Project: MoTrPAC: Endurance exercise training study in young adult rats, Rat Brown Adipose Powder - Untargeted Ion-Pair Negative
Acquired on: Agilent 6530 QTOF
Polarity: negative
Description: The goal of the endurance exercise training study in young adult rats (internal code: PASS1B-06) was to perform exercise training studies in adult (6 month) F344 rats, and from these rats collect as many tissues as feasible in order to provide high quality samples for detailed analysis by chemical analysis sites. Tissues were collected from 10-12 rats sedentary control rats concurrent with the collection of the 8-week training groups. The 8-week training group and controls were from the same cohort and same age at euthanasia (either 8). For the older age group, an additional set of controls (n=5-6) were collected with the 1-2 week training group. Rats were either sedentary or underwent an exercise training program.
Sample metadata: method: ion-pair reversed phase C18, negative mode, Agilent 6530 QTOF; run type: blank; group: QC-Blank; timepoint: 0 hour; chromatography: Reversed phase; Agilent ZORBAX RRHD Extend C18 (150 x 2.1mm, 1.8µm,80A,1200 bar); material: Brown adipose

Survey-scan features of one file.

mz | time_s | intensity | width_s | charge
492.934 | 390 | 2.2e3 | 10 | -
560.935 | 390 | 2.1e3 | 7 | -
416.932 | 390 | 2.0e3 | 23 | -
520.955 | 390 | 1.9e3 | 10 | -
610.913 | 390 | 1.8e3 | 8 | -
456.929 | 390 | 1.8e3 | 8 | -
594.915 | 390 | 1.7e3 | 7 | -
450.918 | 390 | 1.6e3 | 22 | -
270.942 | 390 | 1.6e3 | 6 | -
306.027 | 390 | 1.6e3 | 12 | -
368.918 | 390 | 1.6e3 | 14 | -
212.923 | 390 | 1.5e3 | 8 | -
219.004 | 390 | 1.5e3 | 11 | -
443.963 | 390 | 1.4e3 | 10 | -
119.036 | 390 | 1.4e3 | 10 | -
432.949 | 390 | 1.4e3 | 9 | -
499.986 | 391 | 3.1e3 | 76 | -
490.986 | 391 | 3.1e3 | 81 | -
658.937 | 391 | 2.8e3 | 49 | -
370.933 | 391 | 2.2e3 | 19 | -
642.935 | 391 | 2.1e3 | 5 | -
554.887 | 391 | 2.0e3 | 6 | -
698.930 | 391 | 2.0e3 | 6 | -
588.005 | 391 | 1.9e3 | 13 | -
376.965 | 391 | 1.7e3 | 18 | -
556.881 | 391 | 1.3e3 | 9 | -
588.884 | 391 | 1.3e3 | 12 | -
754.868 | 391 | 1.3e3 | 6 | -
606.966 | 392 | 2.4e3 | 13 | -
670.978 | 392 | 2.3e3 | 8 | -
624.950 | 392 | 2.2e3 | 10 | -
506.978 | 392 | 2.1e3 | 20 | -
470.906 | 392 | 1.9e3 | 20 | -
706.949 | 392 | 1.9e3 | 23 | -
288.934 | 392 | 1.8e3 | 9 | -
500.106 | 392 | 1.7e3 | 26 | -
740.924 | 392 | 1.6e3 | 12 | -
237.974 | 392 | 1.5e3 | 11 | -
183.006 | 392 | 1.5e3 | 12 | -
692.921 | 392 | 1.4e3 | 8 | -
638.880 | 392 | 1.4e3 | 11 | -
618.921 | 393 | 3.2e3 | 55 | -
534.918 | 393 | 3.1e3 | 6 | -
576.931 | 393 | 3.0e3 | 13 | -
634.923 | 393 | 2.8e3 | 11 | -
536.914 | 393 | 2.8e3 | 10 | -
552.900 | 393 | 2.6e3 | 8 | -
394.961 | 393 | 2.5e3 | 43 | -
716.919 | 393 | 2.2e3 | 8 | -
746.962 | 393 | 1.8e3 | 8 | -
316.949 | 393 | 1.8e3 | 53 | -
360.969 | 393 | 1.5e3 | 22 | -
734.884 | 393 | 1.5e3 | 7 | -
736.881 | 393 | 1.4e3 | 10 | -
562.979 | 394 | 3.5e3 | 17 | -
358.957 | 394 | 2.9e3 | 13 | -
510.936 | 394 | 2.7e3 | 18 | -
566.968 | 394 | 2.6e3 | 19 | -
366.997 | 394 | 2.3e3 | 65 | -
232.870 | 394 | 2.0e3 | 34 | -
441.971 | 394 | 1.9e3 | 27 | -
702.916 | 394 | 1.8e3 | 18 | -
532.920 | 394 | 1.7e3 | 11 | -
317.980 | 394 | 1.4e3 | 9 | -
670.884 | 394 | 1.4e3 | 6 | -
696.879 | 394 | 1.3e3 | 8 | -
265.009 | 394 | 1.3e3 | 7 | -
592.872 | 394 | 1.3e3 | 7 | -
276.944 | 395 | 3.3e3 | 13 | -
642.942 | 395 | 2.4e3 | 34 | -
588.978 | 395 | 2.4e3 | 30 | -
460.915 | 395 | 2.1e3 | 11 | -
584.951 | 395 | 1.8e3 | 8 | -
782.923 | 395 | 1.6e3 | 33 | -
385.016 | 395 | 1.6e3 | 8 | -
708.948 | 395 | 1.5e3 | 8 | -
448.997 | 395 | 1.3e3 | 8 | -
444.965 | 395 | 1.3e3 | 9 | -
527.015 | 396 | 3.8e3 | 8 | -
533.033 | 396 | 3.6e3 | 9 | -
364.968 | 396 | 3.3e3 | 9 | -
373.954 | 396 | 2.7e3 | 8 | -
363.009 | 396 | 2.6e3 | 8 | -
323.003 | 396 | 2.3e3 | 10 | -
244.973 | 396 | 1.6e3 | 7 | -
420.972 | 396 | 1.6e3 | 29 | -
417.983 | 396 | 1.5e3 | 71 | -
590.947 | 396 | 1.4e3 | 8 | -
496.914 | 396 | 1.4e3 | 6 | -
454.915 | 396 | 1.4e3 | 12 | -
418.969 | 397 | 3.8e3 | 16 | -
282.959 | 397 | 3.6e3 | 8 | -
193.983 | 397 | 2.8e3 | 6 | -
575.061 | 397 | 2.6e3 | 5 | -
326.978 | 397 | 2.6e3 | 22 | -
78.960 | 397 | 2.2e3 | 9 | -
555.015 | 397 | 2.1e3 | 6 | -
609.015 | 397 | 1.8e3 | 5 | -
320.967 | 397 | 1.8e3 | 17 | -
539.003 | 397 | 1.7e3 | 14 | -
